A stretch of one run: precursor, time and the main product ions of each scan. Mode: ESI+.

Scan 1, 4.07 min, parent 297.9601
strong (>30%): 256.9336 274.9442
medium (5-30%): 161.0961 257.1360 263.1274 281.1380
weak (<5%): 203.1066 217.1225 235.1327 245.1170

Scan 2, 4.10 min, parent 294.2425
strong (>30%): 277.1547 294.2423
medium (5-30%): 204.1381 232.1331 234.9512 248.2008 257.9676 275.9778
weak (<5%): 190.1227 258.9657 276.1610 276.1960

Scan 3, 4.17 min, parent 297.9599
strong (>30%): 256.9336 274.9443
medium (5-30%): 263.1278 281.1376
weak (<5%): 217.1226 245.1174

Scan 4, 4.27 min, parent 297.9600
strong (>30%): 256.9336 274.9442
medium (5-30%): 263.1276 281.1376
weak (<5%): 217.1225 235.1328 245.1176

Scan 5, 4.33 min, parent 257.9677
strong (>30%): 234.9516
medium (5-30%): 241.1436 252.9622 257.9676

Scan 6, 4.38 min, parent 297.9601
strong (>30%): 256.9337 274.9443
medium (5-30%): 263.1277 281.1376
weak (<5%): 217.1225 245.1172

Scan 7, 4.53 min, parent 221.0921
strong (>30%): 174.9850 177.1023 198.0010 221.0937
medium (5-30%): 156.9745 179.9902 203.1187
weak (<5%): 176.1069

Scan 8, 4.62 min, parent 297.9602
strong (>30%): 256.9337 274.9445
medium (5-30%): 257.1267 263.1279 266.1389 281.1377
weak (<5%): 217.1228 224.1282 262.1442 280.1548 297.9606

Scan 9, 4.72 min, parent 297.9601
strong (>30%): 256.9337 274.9444
medium (5-30%): 217.1227 235.1329 263.1280 281.1383
weak (<5%): 193.1223 245.1172 297.9605

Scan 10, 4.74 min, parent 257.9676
strong (>30%): 234.9516
medium (5-30%): 183.1016 252.9623 257.9676
weak (<5%): 241.1437

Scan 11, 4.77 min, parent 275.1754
strong (>30%): 233.9678 234.9518 257.9677 275.1762
medium (5-30%): 161.1326 251.9784 252.9624
weak (<5%): 256.9341 256.9835 257.1290

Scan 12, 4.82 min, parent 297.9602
strong (>30%): 256.9337 274.9444
medium (5-30%): 124.0757 239.1394 263.1273 281.1380
weak (<5%): 217.1226 297.9604

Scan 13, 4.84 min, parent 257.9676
strong (>30%): 234.9516
medium (5-30%): 86.0965 223.1330 241.1434 252.9622 257.9676
weak (<5%): 121.1012 153.0910 177.1275 183.1016 241.1069

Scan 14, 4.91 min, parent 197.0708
strong (>30%): 174.0009 197.0709
medium (5-30%): 174.9849
weak (<5%): 137.0960 155.9902 156.9742 179.1066 192.0115

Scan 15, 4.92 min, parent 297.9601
strong (>30%): 256.9337 274.9443
medium (5-30%): 263.1279 281.1380
weak (<5%): 217.1227 235.1331 245.1175 297.9601

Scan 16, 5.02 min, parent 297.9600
strong (>30%): 256.9335 274.9441
medium (5-30%): 263.1277 281.1380
weak (<5%): 149.0961 217.1225 235.1325 245.1173 297.9601

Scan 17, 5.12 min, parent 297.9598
strong (>30%): 256.9335 274.9441
medium (5-30%): 263.1275 281.1375
weak (<5%): 279.9487 297.9602

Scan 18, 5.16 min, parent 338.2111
strong (>30%): 338.2115
medium (5-30%): 188.1432 321.1700
weak (<5%): 100.1119 247.1558 257.1535 275.1283 275.1643 285.1487 296.9174 303.1231 303.1593 314.9253 321.1336

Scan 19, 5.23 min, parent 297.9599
strong (>30%): 256.9335 274.9442
medium (5-30%): 263.1279 281.1382
weak (<5%): 245.1534

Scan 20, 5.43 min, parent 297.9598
strong (>30%): 256.9334 274.9441
medium (5-30%): 281.1378
weak (<5%): 263.1276 279.9492 297.9598

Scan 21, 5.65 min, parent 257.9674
strong (>30%): 234.9515
medium (5-30%): 195.1380 205.1223 223.1329 241.1434 252.9621 257.9675
weak (<5%): 177.1273 184.0757

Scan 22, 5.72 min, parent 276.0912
strong (>30%): 234.9514 248.0965 276.0915
medium (5-30%): 235.9514 252.9611 257.9675
weak (<5%): 258.9675

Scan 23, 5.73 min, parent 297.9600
strong (>30%): 256.9335 274.9442
medium (5-30%): 281.1383
weak (<5%): 100.1121 263.1280 279.9495 297.9601

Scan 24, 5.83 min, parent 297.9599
strong (>30%): 256.9336 274.9441
medium (5-30%): 257.1146 281.1383
weak (<5%): 263.1282 280.1396 297.9601

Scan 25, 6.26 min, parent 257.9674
strong (>30%): 234.9515
medium (5-30%): 178.1226 252.9618 257.9674

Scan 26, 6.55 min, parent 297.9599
strong (>30%): 256.9335 274.9441
medium (5-30%): 180.0841 184.0426 280.1364
weak (<5%): 279.9487 281.1378 297.9592

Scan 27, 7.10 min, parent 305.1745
strong (>30%): 173.0960 201.1272 245.1537 287.1636 305.1788
medium (5-30%): 109.0647 159.1171 205.1217 219.1383 227.1434 229.1223 247.1329 259.1696 269.1541

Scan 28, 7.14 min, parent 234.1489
strong (>30%): 187.8828 210.8988 234.1486
weak (<5%): 151.8618 169.8720 188.1434 216.1384

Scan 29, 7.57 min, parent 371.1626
strong (>30%): 293.9343 294.9185 311.9450
medium (5-30%): 312.9289 329.9556 334.9609 335.9449
weak (<5%): 276.9067 317.9344 371.1592

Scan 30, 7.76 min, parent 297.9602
strong (>30%): 256.9337 274.9443
medium (5-30%): 238.1340 297.9605
weak (<5%): 279.9488

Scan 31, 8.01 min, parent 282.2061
strong (>30%): 282.2064
medium (5-30%): 234.9515 235.9512 257.9676 258.9677
weak (<5%): 114.0914 121.1012 252.9631 253.9612 259.7094 264.1960 265.1436

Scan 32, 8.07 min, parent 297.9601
strong (>30%): 256.9335 274.9442
medium (5-30%): 297.9598
weak (<5%): 279.9490

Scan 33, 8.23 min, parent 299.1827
strong (>30%): 257.9673 299.1829
medium (5-30%): 234.9516 275.9438 275.9780
weak (<5%): 252.9623 257.9344 274.9441 280.9817

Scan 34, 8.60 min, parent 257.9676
strong (>30%): 234.9515
medium (5-30%): 198.0911 226.0864 252.9615 257.9675
weak (<5%): 217.0775

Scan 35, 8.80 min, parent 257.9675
strong (>30%): 234.9512
medium (5-30%): 226.1801 252.9616 257.9674

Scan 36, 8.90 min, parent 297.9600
strong (>30%): 256.9335 274.9442
medium (5-30%): 297.9599
weak (<5%): 279.9493

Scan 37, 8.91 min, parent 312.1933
strong (>30%): 293.9341 294.9183 312.1934
medium (5-30%): 100.1121 294.2413
weak (<5%): 123.0803 271.1677 276.9087 294.9552

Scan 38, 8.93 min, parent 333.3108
strong (>30%): 242.2114
medium (5-30%): 179.0679 205.0839 210.1853 221.1533 269.2585 315.1960
weak (<5%): 81.0700 95.0857 109.1012 153.0913 175.1482

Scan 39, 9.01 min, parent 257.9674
strong (>30%): 234.9513
medium (5-30%): 252.9619 257.9672
weak (<5%): 217.0777 226.1801

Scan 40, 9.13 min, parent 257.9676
strong (>30%): 234.9512
medium (5-30%): 252.9615 257.9673
weak (<5%): 217.0777 234.9890

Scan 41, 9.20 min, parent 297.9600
strong (>30%): 256.9335 274.9442
medium (5-30%): 279.9491 297.9596

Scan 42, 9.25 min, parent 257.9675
strong (>30%): 234.9512
medium (5-30%): 217.0778 252.9616 257.9673
weak (<5%): 234.9892

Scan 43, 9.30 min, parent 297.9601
strong (>30%): 256.9334 274.9441
medium (5-30%): 279.9488 297.9595

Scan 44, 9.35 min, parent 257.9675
strong (>30%): 234.9511
medium (5-30%): 217.0776 252.9610 257.9672
weak (<5%): 234.9890 244.1626

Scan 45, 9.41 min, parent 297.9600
strong (>30%): 256.9334 274.9441
medium (5-30%): 279.9492 297.9596
weak (<5%): 263.2010 280.2279

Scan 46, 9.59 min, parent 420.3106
strong (>30%): 100.1120
medium (5-30%): 81.0701 93.0700 109.1012 110.0963 121.1014 222.2219 339.8803 358.3111 375.9031 376.3203 379.1878 384.2947 402.3022

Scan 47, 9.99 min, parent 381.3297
strong (>30%): 381.3298
medium (5-30%): 129.0479 145.0428 363.3192
weak (<5%): 95.0158 100.1122 113.0166 123.0806 131.0272 147.0221 345.2713 347.2890 365.2989

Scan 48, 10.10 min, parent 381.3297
strong (>30%): 381.3297
medium (5-30%): 129.0479 145.0428 363.3194
weak (<5%): 95.0160 95.0855 100.1121 110.0965 113.0164 121.1012 131.0272 147.0218 347.2881 365.2991

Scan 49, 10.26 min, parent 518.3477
strong (>30%): 100.1121 104.1070 518.3438
medium (5-30%): 81.0699 83.0857 87.0442 93.0702 95.0856 107.0855 121.1016 123.0813 131.0858 459.2720 500.3374

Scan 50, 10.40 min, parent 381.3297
strong (>30%): 381.3304
medium (5-30%): 129.0478 145.0428 363.3211
weak (<5%): 89.0597 95.0159 113.0165 131.0270 135.1046 147.0217 195.1228 345.2725 347.2877 365.2986

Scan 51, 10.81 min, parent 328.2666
strong (>30%): 328.2638
medium (5-30%): 81.0700 83.0856 95.0855 97.1011 109.1012 119.0854 121.1011 123.1166 133.1011 147.1167 245.2263 263.2370 280.2633

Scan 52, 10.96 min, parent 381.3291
strong (>30%): 381.3294
medium (5-30%): 129.0477 145.0426 363.3190
weak (<5%): 95.0158 113.0163 131.0270 147.0217 345.2715 347.2875 365.2981

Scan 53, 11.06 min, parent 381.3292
strong (>30%): 381.3296
medium (5-30%): 129.0477 145.0427 363.3191
weak (<5%): 95.0158 113.0164 131.0270 147.0220 345.2716 347.2876 365.2982

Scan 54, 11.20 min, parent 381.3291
strong (>30%): 381.3297
medium (5-30%): 129.0477 145.0427 363.3192
weak (<5%): 81.0701 95.0159 113.0165 131.0271 147.0220 347.2874 365.2983

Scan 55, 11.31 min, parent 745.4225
strong (>30%): 132.0840 250.1270 653.3600 745.4240
medium (5-30%): 119.0885 143.0890 145.1047 151.0789 157.1049 165.0948 203.1472 221.1579 224.1113 386.2470

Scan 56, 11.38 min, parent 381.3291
strong (>30%): 381.3295
medium (5-30%): 129.0477 145.0427 363.3191
weak (<5%): 95.0157 95.0856 113.0167 123.0803 131.0270 147.0217 345.2711 347.2877 365.2986

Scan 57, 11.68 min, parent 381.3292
strong (>30%): 381.3294
medium (5-30%): 129.0477 145.0427 363.3188
weak (<5%): 95.0157 95.0853 113.0165 131.0270 147.0218 347.2870 365.2987

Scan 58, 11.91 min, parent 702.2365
strong (>30%): 91.0573 156.1747 285.0091 299.0612 355.0698
medium (5-30%): 167.0553 223.0639 225.0428 301.0594 357.0675 359.0282 361.0261 371.1015 429.0886

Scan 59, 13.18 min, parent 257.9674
strong (>30%): 234.9512
medium (5-30%): 252.9616 257.9673

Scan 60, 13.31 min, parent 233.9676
strong (>30%): 187.8828 210.8988
medium (5-30%): 151.8616 169.8721 233.9675

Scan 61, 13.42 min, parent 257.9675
strong (>30%): 234.9515
medium (5-30%): 252.9621 257.9674

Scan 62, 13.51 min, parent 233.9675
strong (>30%): 187.8829 210.8988 233.9677
medium (5-30%): 151.8614 169.8721 173.0807 217.1071
weak (<5%): 155.0703 193.0836

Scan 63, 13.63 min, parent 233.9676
strong (>30%): 187.8828 210.8989 233.9677
medium (5-30%): 217.1072
weak (<5%): 111.0441 126.0995 129.0546 151.8610 155.0707 169.8730 173.0807 193.0841 197.8795 216.9540

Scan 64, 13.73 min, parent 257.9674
strong (>30%): 234.9515
medium (5-30%): 252.9622 257.9675

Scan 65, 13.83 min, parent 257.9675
strong (>30%): 234.9515
medium (5-30%): 252.9622 257.9675

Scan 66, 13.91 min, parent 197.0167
strong (>30%): 174.0009 174.9849
medium (5-30%): 128.9534 155.9902 192.0112
weak (<5%): 156.9740

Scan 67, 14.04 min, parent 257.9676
strong (>30%): 234.9515
medium (5-30%): 252.9624 257.9675
weak (<5%): 216.9554

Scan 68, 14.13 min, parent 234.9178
strong (>30%): 128.9535
medium (5-30%): 216.9537

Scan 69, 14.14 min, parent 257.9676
strong (>30%): 234.9516
medium (5-30%): 252.9622 257.9675

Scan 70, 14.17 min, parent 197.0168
strong (>30%): 174.0009 174.9849
medium (5-30%): 128.9534 155.9903 192.0114
weak (<5%): 156.9745

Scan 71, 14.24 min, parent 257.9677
strong (>30%): 234.9516
medium (5-30%): 252.9625 257.9677
weak (<5%): 216.9548

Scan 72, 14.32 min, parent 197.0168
strong (>30%): 174.0010 174.9850
medium (5-30%): 128.9535 155.9904 192.0116
weak (<5%): 156.9745

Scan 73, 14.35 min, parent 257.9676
strong (>30%): 234.9516
medium (5-30%): 252.9623 257.9676

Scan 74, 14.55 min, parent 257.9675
strong (>30%): 234.9514
medium (5-30%): 252.9621 257.9675

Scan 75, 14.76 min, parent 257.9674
strong (>30%): 234.9514
medium (5-30%): 252.9621 257.9675

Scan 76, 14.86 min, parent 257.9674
strong (>30%): 234.9515
medium (5-30%): 252.9622 257.9675

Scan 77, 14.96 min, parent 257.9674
strong (>30%): 234.9514
medium (5-30%): 252.9621 257.9674

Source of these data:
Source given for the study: environmental samples
MS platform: Q Exactive
Study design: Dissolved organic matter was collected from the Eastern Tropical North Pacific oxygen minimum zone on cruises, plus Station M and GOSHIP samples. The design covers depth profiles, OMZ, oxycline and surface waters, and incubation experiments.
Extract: solid phase extraction (PPL), methanol
Material: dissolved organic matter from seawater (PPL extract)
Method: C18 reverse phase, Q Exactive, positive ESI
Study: Lab ETNP 2017 and 2018
